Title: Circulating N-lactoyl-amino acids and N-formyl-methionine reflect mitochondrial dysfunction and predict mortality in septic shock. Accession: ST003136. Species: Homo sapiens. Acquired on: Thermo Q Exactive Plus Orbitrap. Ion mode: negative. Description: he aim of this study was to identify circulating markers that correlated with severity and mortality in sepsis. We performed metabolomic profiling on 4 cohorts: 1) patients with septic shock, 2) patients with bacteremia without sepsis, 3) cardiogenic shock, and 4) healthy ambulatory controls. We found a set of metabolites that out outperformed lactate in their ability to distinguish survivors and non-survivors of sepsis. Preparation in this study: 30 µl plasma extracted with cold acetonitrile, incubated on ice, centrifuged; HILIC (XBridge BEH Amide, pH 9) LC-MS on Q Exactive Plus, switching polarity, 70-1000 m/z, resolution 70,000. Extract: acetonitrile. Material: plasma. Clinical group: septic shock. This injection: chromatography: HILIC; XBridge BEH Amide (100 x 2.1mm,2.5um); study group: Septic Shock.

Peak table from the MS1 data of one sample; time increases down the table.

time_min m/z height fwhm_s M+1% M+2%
2.62 268.028 8.3e4 12 - -
2.62 269.139 7.8e4 13 - -
2.62 364.098 7.6e4 11 - -
2.64 327.096 8.8e5 8 17 -
2.64 411.670 6.3e5 9 49 -
2.64 166.051 6.0e5 13 - -
2.64 295.112 5.6e5 11 26 -
2.64 201.103 4.7e5 12 - -
2.64 423.141 3.8e5 9 22 -
2.64 389.091 3.6e5 11 - -
2.64 343.149 2.5e5 11 - -
2.64 162.077 2.5e5 8 - -
2.64 96.009 2.3e5 37 - -
2.64 429.161 1.9e5 8 - -
2.64 233.032 1.7e5 12 - -
2.64 219.124 1.3e5 13 - -
2.64 159.066 1.3e5 15 - -
2.64 200.986 1.2e5 14 - -
2.64 76.012 1.2e5 14 - -
2.64 116.035 1.2e5 12 - -
2.64 116.063 9.3e4 12 - -
2.64 173.082 9.2e4 19 - -
2.64 144.111 8.3e4 21 - -
2.64 213.078 6.9e4 27 - -
2.66 116.050 5.5e5 11 - -
2.66 377.197 2.6e5 9 - -
2.66 344.659 1.9e5 12 - -
2.66 180.034 1.9e5 13 - -
2.66 176.035 1.4e5 41 - -
2.66 199.007 8.5e4 16 - -
2.68 694.407 7.4e5 15 48 -
2.68 797.416 3.7e5 15 - -
2.68 114.020 3.6e5 25 - -
2.68 92.023 2.9e5 8 - -
2.68 197.031 2.1e5 18 - -
2.68 164.002 1.8e5 16 - -
2.68 117.051 1.7e5 6 - -
2.68 245.118 1.5e5 11 - -
2.68 161.056 1.4e5 13 - -
2.68 225.077 9.8e4 12 - -
2.68 635.297 9.1e4 7 - -
2.68 484.283 8.8e4 21 - -
2.68 112.004 8.2e4 8 - -
2.68 532.594 6.4e4 8 - -
2.70 369.155 1.0e6 25 19 -
2.70 281.070 7.6e5 12 16 40
2.70 143.108 7.3e5 8 - -
2.70 210.044 6.1e5 14 - -
2.70 87.006 5.0e5 7 - -
2.70 437.120 2.7e5 19 - -
2.70 165.092 2.5e5 25 - -
2.70 716.389 2.3e5 28 43 -
2.70 143.035 2.2e5 16 - -
2.70 384.079 2.1e5 21 - -
2.70 244.962 2.1e5 9 - -
2.70 540.130 2.0e5 15 - -
2.70 86.982 2.0e5 12 - -
2.70 137.036 1.9e5 11 - -
2.70 575.180 1.4e5 8 - -
2.70 250.108 1.1e5 9 - -
2.70 87.014 9.9e4 6 - -
2.70 781.257 8.9e4 19 - -
2.70 152.072 8.2e4 12 - -
2.70 112.040 7.8e4 15 - -
2.70 323.019 7.5e4 14 - -
2.70 491.157 7.4e4 12 - -
2.70 161.082 7.4e4 11 - -
2.70 242.985 7.0e4 36 - -
2.70 158.046 6.2e4 5 - -
2.71 142.051 3.6e5 24 - -
2.71 84.009 2.8e5 42 - -
2.71 117.051 2.7e5 7 - -
2.71 87.036 2.0e5 11 - -
2.71 117.098 1.2e5 9 - -
2.71 265.056 1.0e5 7 - -
2.71 90.047 9.7e4 14 - -
2.71 458.100 7.2e4 8 - -
2.71 579.250 6.5e4 8 - -
2.71 515.251 5.7e4 15 - -
2.73 333.109 1.9e5 21 - -
2.73 140.046 1.7e5 13 - -
2.73 213.017 1.4e5 12 - -
2.73 118.041 1.3e5 40 - -
2.73 615.256 1.2e5 14 - -
2.73 330.109 1.1e5 26 - -
2.75 143.108 8.4e5 8 - -
2.75 510.155 3.1e5 8 - -
2.75 516.144 2.2e5 9 29 -
2.75 96.970 1.9e5 9 - -
2.75 336.119 9.6e4 19 - -
2.75 375.181 9.1e4 20 - -
2.75 125.035 7.3e4 13 - -
2.75 98.967 7.2e4 8 - -
2.75 165.078 7.0e4 12 - -
2.75 411.098 5.8e4 6 - -
2.75 208.986 5.5e4 14 - -
2.75 234.080 5.3e4 12 - -
2.75 537.251 5.3e4 26 - -
2.75 782.367 4.9e4 11 - -
2.75 102.038 4.2e4 27 - -
2.77 161.045 1.1e6 12 7 -
2.77 197.022 8.6e5 9 8 34
2.77 269.151 6.7e5 25 16 -
2.77 407.146 6.1e5 9 25 -
2.77 128.035 4.8e5 24 - -
2.77 205.035 2.5e5 11 - -
2.77 173.009 1.8e5 25 - -
2.77 122.037 1.6e5 20 - -
2.77 606.188 1.5e5 9 - -
2.77 204.051 1.2e5 12 - -
2.77 90.022 1.1e5 25 - -
2.77 356.095 9.9e4 17 - -
2.77 371.065 8.0e4 15 - -
2.77 136.052 6.1e4 29 - -
2.77 117.041 6.0e4 9 - -
2.77 203.042 5.1e4 9 - -
2.77 218.989 4.9e4 19 - -
2.79 345.018 5.6e5 21 17 -
2.79 503.178 3.8e5 12 31 -
2.79 308.089 2.9e5 19 19 -
2.79 123.045 1.9e5 25 - -
2.79 227.087 1.8e5 16 - -
2.79 419.110 1.2e5 19 - -
2.79 226.012 8.5e4 12 - -
2.79 616.349 7.9e4 20 - -
2.79 117.063 6.0e4 18 - -
2.79 210.088 5.8e4 9 - -
2.81 87.045 6.5e5 26 6 -
2.81 435.117 3.0e5 18 30 -
2.81 257.078 2.7e5 13 - -
2.81 293.055 2.2e5 11 - -
2.81 142.998 1.4e5 19 - -
2.81 511.302 1.1e5 19 - -
2.81 329.088 1.1e5 8 - -
2.81 425.120 8.1e4 7 - -
2.81 295.051 8.0e4 8 - -
2.81 224.041 7.9e4 8 - -
2.81 359.062 5.7e4 17 - -
2.81 114.936 5.6e4 19 - -
2.81 221.999 4.5e4 19 - -
2.81 130.011 4.1e4 20 - -
2.83 249.061 3.5e5 12 - -
2.83 117.051 3.0e5 12 - -
2.83 358.101 2.2e5 21 - -
2.83 196.047 1.2e5 12 - -
2.83 279.108 1.2e5 9 - -
2.83 86.982 1.2e5 12 - -
2.83 87.037 1.1e5 6 - -
2.83 117.099 1.0e5 8 - -
2.83 145.025 7.2e4 19 - -
2.83 305.049 6.8e4 23 - -
2.83 282.047 5.9e4 17 - -
2.83 105.038 4.8e4 26 - -
2.85 442.148 1.8e5 11 - -
2.85 330.071 1.7e5 17 - -
2.85 252.071 1.5e5 12 - -
2.85 86.970 6.1e4 21 - -
2.85 281.089 5.6e4 18 - -
2.85 212.981 4.5e4 13 - -
2.87 355.091 5.0e5 21 - -
2.87 197.007 4.0e5 19 - -
2.87 320.073 6.4e4 7 - -
2.87 254.015 6.3e4 20 - -
2.87 120.057 5.6e4 25 - -
2.87 117.070 5.5e4 20 - -
2.87 255.631 4.5e4 7 - -
2.87 266.960 4.2e4 10 - -
2.87 451.091 3.9e4 15 - -
2.89 200.017 3.3e5 18 - -
2.89 169.012 2.8e5 26 - -
2.89 172.022 1.3e5 21 - -
2.89 227.054 1.2e5 15 - -
2.89 203.027 8.3e4 17 - -
2.89 335.078 6.8e4 27 - -
2.89 163.061 5.8e4 8 - -
2.89 151.996 5.0e4 19 - -
2.89 245.121 4.7e4 8 - -
2.89 281.124 4.6e4 8 - -
2.91 303.052 2.2e5 20 - -
2.91 424.152 1.5e5 12 27 -
2.91 178.072 1.2e5 12 - -
2.91 300.039 1.0e5 39 - -
2.91 214.049 8.8e4 11 - -
2.91 530.100 8.3e4 10 - -
2.91 492.146 7.9e4 10 - -
2.91 583.256 7.3e4 13 - -
2.91 363.156 7.3e4 18 - -
2.91 277.033 7.2e4 20 - -
2.91 385.138 5.2e4 13 - -
2.91 262.039 4.9e4 8 - -
2.93 514.126 5.3e5 12 26 -
2.93 125.024 2.8e5 25 - -
2.93 217.089 7.6e4 12 - -
2.93 717.341 7.1e4 12 - -
2.93 130.041 4.6e4 20 - -
2.95 229.002 2.3e5 21 - -
2.95 527.190 1.3e5 11 - -
2.95 117.013 1.1e5 13 - -
2.95 166.087 1.0e5 12 - -
2.97 117.052 2.4e5 11 - -
2.97 132.075 1.5e5 23 - -
2.97 695.359 1.3e5 11 50 -
2.97 530.189 1.1e5 10 - -
2.97 145.051 6.6e4 8 - -
2.97 331.022 6.3e4 11 - -
2.97 117.042 4.9e4 7 - -
2.97 79.957 4.6e4 17 - -
2.97 199.088 4.2e4 23 - -
2.99 151.061 8.2e5 10 8 -
2.99 515.077 1.1e5 10 - -
2.99 199.059 1.0e5 17 - -
2.99 436.068 6.4e4 14 - -
2.99 328.047 6.0e4 11 - -
2.99 113.036 5.4e4 29 - -
2.99 356.042 4.6e4 11 - -
2.99 246.034 4.1e4 6 - -
3.01 133.051 4.4e5 26 - -
3.01 91.030 2.9e5 36 - -
3.01 427.151 2.0e5 7 24 -
3.01 449.133 1.4e5 8 - -
3.01 493.095 9.2e4 11 - -
3.01 459.102 8.6e4 16 - -
3.01 640.334 7.4e4 16 - -
3.01 370.135 7.2e4 14 42 -
3.01 91.040 5.6e4 10 - -
3.01 489.113 5.2e4 17 - -
3.01 120.067 5.1e4 12 - -
3.01 349.078 4.1e4 13 - -
3.03 83.025 1.1e6 38 4 -
3.03 262.620 6.0e5 12 32 -
3.03 73.030 5.5e5 14 - -
3.03 284.089 5.2e5 11 10 -
3.03 341.110 1.7e5 11 - -
3.03 109.041 7.8e4 45 - -
3.03 216.034 7.1e4 12 - -
3.03 222.091 6.9e4 11 - -
3.03 268.026 6.7e4 12 - -
3.03 447.127 6.1e4 6 - -
3.03 757.272 6.0e4 16 - -
3.03 349.093 4.6e4 11 - -
3.03 324.095 4.6e4 8 - -
3.03 167.042 4.4e4 6 - -
3.03 530.310 4.2e4 11 - -
3.03 470.288 4.0e4 7 - -
3.05 148.062 2.4e5 16 - -
3.05 134.047 7.4e4 25 - -
3.05 190.994 5.0e4 11 - -
3.05 548.231 4.9e4 18 - -
3.07 159.103 2.9e5 19 - -
3.07 177.041 1.6e5 30 - -
3.07 127.001 1.6e5 24 - -
3.07 191.010 8.9e4 25 - -
3.07 200.033 4.6e4 10 - -
3.07 123.056 4.6e4 25 - -
3.09 141.092 7.9e5 12 9 -
3.09 249.038 1.1e5 8 - -
3.09 99.007 9.9e4 11 - -
3.09 203.033 8.6e4 7 - -
3.09 263.054 7.3e4 7 - -
3.09 135.056 7.3e4 33 - -
3.09 405.029 5.7e4 7 - -
3.09 189.017 5.4e4 18 - -
3.09 213.002 5.3e4 7 - -
3.09 344.659 4.9e4 11 - -
3.09 275.997 4.5e4 6 - -
3.09 171.066 4.3e4 11 - -
3.09 176.984 4.1e4 6 - -
3.11 124.002 2.5e5 26 - -
3.11 135.012 1.2e5 10 - -
3.11 344.208 8.3e4 12 - -
3.11 422.120 5.9e4 5 - -
3.11 245.129 4.4e4 5 - -
3.11 240.197 4.3e4 8 - -
3.11 157.051 4.1e4 8 - -
3.13 435.089 5.1e5 6 16 -
3.13 306.058 2.5e5 8 - -
3.13 142.066 1.6e5 11 - -
3.13 192.990 1.4e5 9 - -
3.13 106.041 9.0e4 37 - -
3.13 129.092 8.7e4 41 - -
3.13 421.092 4.0e4 5 - -
3.15 136.891 7.0e5 5 - -
3.15 224.994 2.4e5 6 - -
3.15 239.009 2.4e5 6 - -
3.15 135.066 2.3e5 9 - -
3.15 195.087 2.2e5 9 - -
3.15 383.047 2.2e5 7 - -
3.15 202.072 1.7e5 12 - -
3.15 303.083 1.7e5 11 - -
3.15 95.025 1.6e5 115 - -
3.15 506.265 9.1e4 8 - -
3.15 119.947 9.0e4 5 - -
3.15 304.003 8.0e4 14 - -
3.15 174.978 7.7e4 5 - -
3.15 489.163 7.4e4 6 - -
3.15 284.187 6.0e4 11 - -
3.15 320.065 5.1e4 17 - -
3.17 197.808 4.5e5 14 - -
3.17 411.105 3.9e5 7 21 -
3.17 425.120 3.5e5 8 22 -
3.17 195.811 3.4e5 15 - -
3.17 186.056 3.2e5 11 - -
3.17 199.805 1.7e5 19 - -
3.17 215.014 1.0e5 15 - -
3.17 171.043 9.9e4 8 - -
3.19 250.949 2.7e5 8 - -
3.19 213.017 2.7e5 14 - -
3.19 279.052 2.5e5 8 - -
3.19 92.026 1.9e5 19 - -
3.19 201.027 1.7e5 15 - -
3.19 465.100 1.6e5 6 - -
3.19 443.075 1.4e5 7 - -
3.19 337.041 1.2e5 14 - -
3.19 278.884 1.0e5 7 - -
3.19 356.140 9.8e4 5 - -
3.19 317.066 8.6e4 12 - -
3.19 405.132 8.2e4 7 - -
3.19 123.902 7.9e4 22 - -
3.19 339.050 7.9e4 6 - -
3.19 302.899 7.5e4 5 - -
3.19 226.012 7.4e4 12 - -
3.19 220.065 6.5e4 7 - -
3.19 181.062 6.4e4 7 - -
3.21 152.884 1.0e6 12 - -
3.21 136.892 8.3e5 13 - -
3.21 286.925 7.5e5 7 - -
3.21 288.922 7.4e5 7 - -
3.21 228.993 5.8e5 13 - -
3.21 173.005 5.4e5 12 - -
3.21 281.070 4.2e5 10 14 35
3.21 290.919 2.8e5 8 - -
3.21 252.946 2.0e5 6 - -
3.21 136.028 1.9e5 8 - -
3.21 122.976 1.4e5 13 - -
3.21 132.900 1.4e5 16 - -
3.21 389.137 1.1e5 12 - -
3.21 282.033 1.0e5 5 - -
3.21 200.056 8.1e4 7 - -
3.21 378.122 8.1e4 6 - -
3.21 269.140 7.4e4 8 - -
3.21 270.154 7.2e4 6 - -
3.21 358.137 6.7e4 6 - -
3.21 134.074 5.6e4 5 - -
3.21 507.223 5.5e4 14 - -
3.21 380.119 5.4e4 5 - -
3.21 140.035 5.3e4 9 - -
3.23 150.887 9.6e5 10 - -
3.23 111.020 9.2e5 9 - -
3.23 280.037 3.5e5 8 - -
3.23 112.047 3.2e5 6 - -
3.23 581.241 2.9e5 27 43 -
3.23 110.025 2.2e5 11 - -
3.23 181.041 2.0e5 12 - -
3.23 281.020 1.2e5 8 - -
3.23 83.014 1.2e5 12 - -
3.23 112.057 1.1e5 8 - -
3.23 137.892 1.1e5 16 - -
3.23 167.837 1.1e5 14 - -
3.23 342.734 9.8e4 9 - -
3.23 281.115 8.8e4 8 - -
3.23 152.035 8.7e4 6 - -
3.23 224.819 8.4e4 9 - -
3.23 277.096 6.5e4 9 - -
3.23 417.205 6.1e4 6 - -
3.25 214.028 6.5e5 9 - -
3.25 257.078 5.3e5 9 13 -
3.25 73.030 4.6e5 14 - -
3.25 353.161 4.1e5 12 - -
3.25 208.845 3.9e5 10 - -
3.25 135.895 3.7e5 15 - -
3.25 147.030 3.6e5 14 - -
3.25 271.192 2.7e5 9 - -
3.25 281.176 2.2e5 10 - -
3.25 149.987 1.7e5 10 - -
3.25 300.068 1.5e5 9 - -
3.25 208.986 1.4e5 14 - -
3.25 226.816 1.3e5 9 - -
3.25 166.861 1.3e5 10 - -
3.25 344.157 1.2e5 25 - -
3.25 245.026 1.1e5 9 - -
3.25 369.083 1.1e5 8 - -
3.25 169.834 9.7e4 15 - -
3.25 92.051 9.6e4 10 - -
3.25 393.131 9.1e4 9 - -
3.25 189.004 7.8e4 10 - -
3.25 344.731 7.7e4 8 - -
3.25 328.162 7.1e4 7 - -
3.25 381.064 7.1e4 12 - -
3.25 135.971 6.8e4 15 - -
3.25 357.159 4.7e4 21 - -
3.27 170.997 1.1e6 12 - -
3.27 484.284 1.1e6 8 30 29
3.27 99.009 8.1e5 13 - -
3.27 268.801 7.1e5 10 - -
3.27 108.902 6.0e5 15 - -
3.27 113.049 6.0e5 9 - -
3.27 211.061 5.5e5 10 13 -
3.27 98.967 5.4e5 10 - -
3.27 186.041 5.1e5 9 - -
3.27 175.025 5.0e5 12 - -
